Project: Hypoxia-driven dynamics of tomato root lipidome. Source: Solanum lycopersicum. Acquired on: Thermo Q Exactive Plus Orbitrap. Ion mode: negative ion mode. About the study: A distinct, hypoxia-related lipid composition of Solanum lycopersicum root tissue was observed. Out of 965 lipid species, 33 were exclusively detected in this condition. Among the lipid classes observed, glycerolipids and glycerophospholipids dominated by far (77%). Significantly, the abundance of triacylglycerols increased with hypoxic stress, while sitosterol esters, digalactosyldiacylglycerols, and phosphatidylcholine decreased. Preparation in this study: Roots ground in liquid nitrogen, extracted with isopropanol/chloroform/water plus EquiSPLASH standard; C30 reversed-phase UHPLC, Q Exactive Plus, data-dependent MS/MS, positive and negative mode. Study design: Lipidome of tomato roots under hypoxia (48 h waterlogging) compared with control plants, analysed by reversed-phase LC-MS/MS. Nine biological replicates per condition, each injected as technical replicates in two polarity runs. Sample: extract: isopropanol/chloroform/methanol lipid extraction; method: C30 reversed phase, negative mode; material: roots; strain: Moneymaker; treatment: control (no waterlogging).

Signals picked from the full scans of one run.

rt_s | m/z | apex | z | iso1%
1589 | 185.894 | 5.9e4 | - | -
1589 | 174.828 | 5.7e4 | - | -
1589 | 314.766 | 5.5e4 | - | -
1589 | 125.891 | 5.3e4 | - | -
1589 | 139.907 | 5.2e4 | - | -
1589 | 322.798 | 5.2e4 | - | -
1589 | 124.893 | 5.1e4 | - | -
1589 | 170.943 | 5.1e4 | - | -
1591 | 219.878 | 4.3e5 | - | -
1591 | 216.879 | 4.0e5 | - | -
1591 | 218.877 | 2.6e5 | - | -
1591 | 188.887 | 2.1e5 | - | -
1591 | 187.888 | 2.0e5 | - | -
1591 | 168.835 | 2.0e5 | - | -
1591 | 184.889 | 1.9e5 | - | -
1591 | 189.888 | 1.3e5 | - | -
1591 | 186.887 | 1.2e5 | - | -
1591 | 192.890 | 1.2e5 | - | -
1591 | 260.916 | 1.0e5 | - | -
1591 | 192.856 | 9.9e4 | - | -
1591 | 158.892 | 9.3e4 | - | -
1591 | 131.875 | 7.0e4 | - | -
1592 | 239.060 | 1.9e5 | - | -
1592 | 165.040 | 1.3e5 | - | -
1592 | 313.079 | 1.2e5 | - | -
1592 | 223.028 | 8.7e4 | - | -
1594 | 914.718 | 7.7e4 | - | -
1597 | 180.859 | 1.5e5 | - | -
1597 | 196.854 | 7.0e4 | - | -
1599 | 197.807 | 1.7e5 | - | -
1600 | 336.856 | 6.6e4 | - | -
1600 | 158.892 | 5.9e4 | - | -
1602 | 112.945 | 2.0e5 | - | -
1604 | 221.878 | 2.9e5 | - | -
1604 | 224.880 | 2.6e5 | - | -
1604 | 239.060 | 1.8e5 | - | -
1604 | 313.079 | 1.2e5 | - | -
1604 | 165.040 | 1.1e5 | - | -
1605 | 145.049 | 4.0e5 | - | -
1605 | 136.890 | 1.2e5 | - | -
1607 | 927.730 | 2.0e5 | 1 | 58
1607 | 113.024 | 1.6e5 | - | -
1607 | 227.982 | 6.1e4 | - | -
1608 | 669.620 | 7.1e4 | - | -
1612 | 112.946 | 2.4e5 | - | -
1612 | 915.730 | 1.4e5 | 1 | 50
1612 | 112.972 | 5.0e4 | - | -
1613 | 116.920 | 4.5e5 | - | -
1613 | 138.018 | 3.3e5 | - | -
1615 | 112.980 | 1.9e5 | - | -
1618 | 112.945 | 1.6e5 | - | -
1620 | 192.856 | 6.6e4 | - | -
1621 | 280.898 | 1.5e5 | - | -
1623 | 163.839 | 3.5e5 | - | -
1623 | 165.836 | 2.9e5 | - | -
1623 | 154.973 | 2.8e5 | - | -
1623 | 170.832 | 2.7e5 | - | -
1623 | 195.024 | 2.3e5 | - | -
1623 | 241.856 | 1.8e5 | - | -
1623 | 190.859 | 1.3e5 | - | -
1623 | 243.854 | 1.1e5 | - | -
1623 | 158.892 | 9.9e4 | - | -
1623 | 167.833 | 9.1e4 | - | -
1623 | 173.868 | 8.7e4 | - | -
1623 | 264.935 | 8.3e4 | - | -
1623 | 144.027 | 8.0e4 | - | -
1623 | 175.865 | 7.1e4 | - | -
1623 | 131.875 | 5.4e4 | - | -
1626 | 239.060 | 2.1e5 | - | -
1626 | 313.079 | 1.4e5 | - | -
1626 | 165.040 | 1.1e5 | - | -
1626 | 223.028 | 7.9e4 | - | -
1630 | 915.730 | 2.8e5 | - | -
1636 | 239.060 | 1.6e5 | - | -
1636 | 313.079 | 1.2e5 | - | -
1638 | 264.934 | 9.0e4 | - | -
1639 | 112.980 | 2.1e5 | - | -
1639 | 112.990 | 1.1e5 | - | -
1641 | 941.745 | 3.4e5 | 1 | 81
1644 | 225.113 | 5.9e4 | - | -
1646 | 116.920 | 4.2e5 | - | -
1646 | 117.927 | 3.6e5 | - | -
1646 | 113.024 | 1.8e5 | - | -
1646 | 157.900 | 7.1e4 | - | -
1646 | 334.855 | 5.2e4 | - | -
1647 | 112.944 | 1.9e5 | - | -
1649 | 190.928 | 5.2e4 | - | -
1649 | 268.876 | 5.1e4 | - | -
1651 | 929.745 | 1.9e5 | 1 | 53
1651 | 172.829 | 1.6e5 | - | -
1651 | 246.852 | 1.4e5 | - | -
1651 | 174.828 | 6.3e4 | - | -
1651 | 175.865 | 5.6e4 | - | -
1652 | 239.060 | 1.9e5 | - | -
1652 | 313.079 | 1.6e5 | - | -
1652 | 248.849 | 1.3e5 | - | -
1652 | 186.887 | 1.3e5 | - | -
1652 | 165.040 | 1.2e5 | - | -
1652 | 223.028 | 9.4e4 | - | -
1652 | 250.847 | 9.3e4 | - | -
1656 | 112.997 | 1.0e5 | - | -
1657 | 397.889 | 8.1e4 | - | -
1660 | 955.761 | 4.4e5 | 1 | 66
1660 | 319.873 | 1.9e5 | - | -
1664 | 226.963 | 5.6e4 | - | -
1667 | 112.980 | 2.0e5 | - | -
1670 | 943.761 | 3.5e5 | 1 | 67
1670 | 158.892 | 6.4e4 | - | -
1673 | 957.777 | 3.0e5 | 1 | 70
1678 | 969.777 | 4.5e5 | 1 | 63
1680 | 321.870 | 7.0e4 | - | -
1682 | 112.980 | 2.2e5 | - | -
1682 | 228.906 | 1.6e5 | - | -
1682 | 213.910 | 1.2e5 | - | -
1682 | 598.192 | 8.8e4 | - | -
1686 | 280.898 | 2.6e5 | 1 | 12
1686 | 112.945 | 1.8e5 | - | -
1686 | 983.792 | 1.6e5 | 1 | 80
1686 | 248.973 | 7.4e4 | - | -
1691 | 193.879 | 6.2e4 | - | -
1696 | 112.980 | 2.2e5 | - | -
1701 | 112.946 | 2.1e5 | - | -
1701 | 997.808 | 1.1e5 | 1 | 63
1704 | 138.018 | 3.6e5 | - | -
1704 | 128.034 | 9.5e4 | - | -
1704 | 164.888 | 6.1e4 | - | -
1706 | 985.808 | 1.3e5 | 1 | 58
1709 | 119.034 | 1.2e5 | - | -
1709 | 201.076 | 1.1e5 | - | -
1709 | 105.018 | 7.7e4 | - | -
1709 | 133.049 | 7.6e4 | - | -
1709 | 183.102 | 5.9e4 | - | -
1709 | 199.061 | 5.3e4 | - | -
1711 | 293.049 | 1.1e5 | - | -
1711 | 112.998 | 9.9e4 | - | -
1714 | 294.950 | 2.3e5 | - | -
1714 | 248.974 | 9.5e4 | - | -
1714 | 198.880 | 5.0e4 | - | -
1716 | 113.023 | 2.3e5 | - | -
1716 | 158.892 | 8.9e4 | - | -
1717 | 248.947 | 9.3e4 | - | -
1717 | 127.036 | 9.2e4 | - | -
1719 | 250.965 | 1.3e5 | - | -
1719 | 314.097 | 1.2e5 | - | -
1721 | 112.990 | 1.2e5 | - | -
1721 | 146.923 | 8.8e4 | - | -
1721 | 234.924 | 6.5e4 | - | -
1724 | 196.878 | 8.9e4 | - | -
1724 | 195.085 | 5.6e4 | - | -
1724 | 254.876 | 4.9e4 | - | -
1725 | 112.946 | 2.1e5 | - | -
1727 | 223.046 | 1.2e5 | - | -
1727 | 112.998 | 8.0e4 | - | -
1729 | 190.880 | 5.3e4 | - | -
1730 | 260.878 | 5.7e4 | - | -
1734 | 256.875 | 9.6e4 | - | -
1735 | 255.876 | 9.8e4 | - | -
1737 | 520.910 | 8.3e4 | - | -
1737 | 355.074 | 6.9e4 | - | -
1738 | 286.027 | 7.9e4 | - | -
1738 | 194.878 | 7.0e4 | - | -
1738 | 224.999 | 5.1e4 | - | -
1740 | 248.834 | 6.3e4 | - | -
1742 | 519.173 | 9.1e4 | - | -
1742 | 368.962 | 7.5e4 | - | -
1742 | 172.941 | 7.1e4 | - | -
1743 | 112.980 | 2.1e5 | - | -
1743 | 233.103 | 8.0e4 | - | -
1743 | 272.020 | 6.3e4 | - | -
1745 | 292.868 | 2.4e5 | - | -
1745 | 112.998 | 1.0e5 | - | -
1746 | 314.242 | 5.0e4 | - | -
1748 | 264.935 | 2.6e5 | - | -
1748 | 170.943 | 2.4e5 | - | -
1748 | 232.986 | 2.3e5 | - | -
1748 | 146.965 | 1.7e5 | - | -
1748 | 144.027 | 1.5e5 | - | -
1748 | 257.819 | 1.5e5 | - | -
1748 | 255.822 | 1.3e5 | - | -
1748 | 129.975 | 9.9e4 | - | -
1748 | 285.032 | 7.1e4 | - | -
1748 | 146.922 | 6.5e4 | - | -
1748 | 162.842 | 6.2e4 | - | -
1748 | 181.989 | 6.1e4 | - | -
1748 | 369.243 | 5.9e4 | - | -
1748 | 103.975 | 5.5e4 | - | -
1750 | 320.060 | 9.9e4 | - | -
1750 | 162.887 | 5.0e4 | - | -
1751 | 287.866 | 4.0e5 | - | -
1753 | 288.865 | 3.9e5 | - | -
1753 | 137.023 | 2.2e5 | - | -
1755 | 284.867 | 3.5e5 | - | -
1756 | 286.866 | 2.2e5 | - | -
1761 | 258.876 | 1.4e5 | - | -
1761 | 146.922 | 6.3e4 | - | -
1763 | 257.876 | 6.6e4 | - | -
1764 | 180.855 | 6.2e4 | - | -
1764 | 265.148 | 5.0e4 | - | -
1766 | 216.848 | 1.2e5 | - | -
1766 | 112.998 | 9.0e4 | - | -
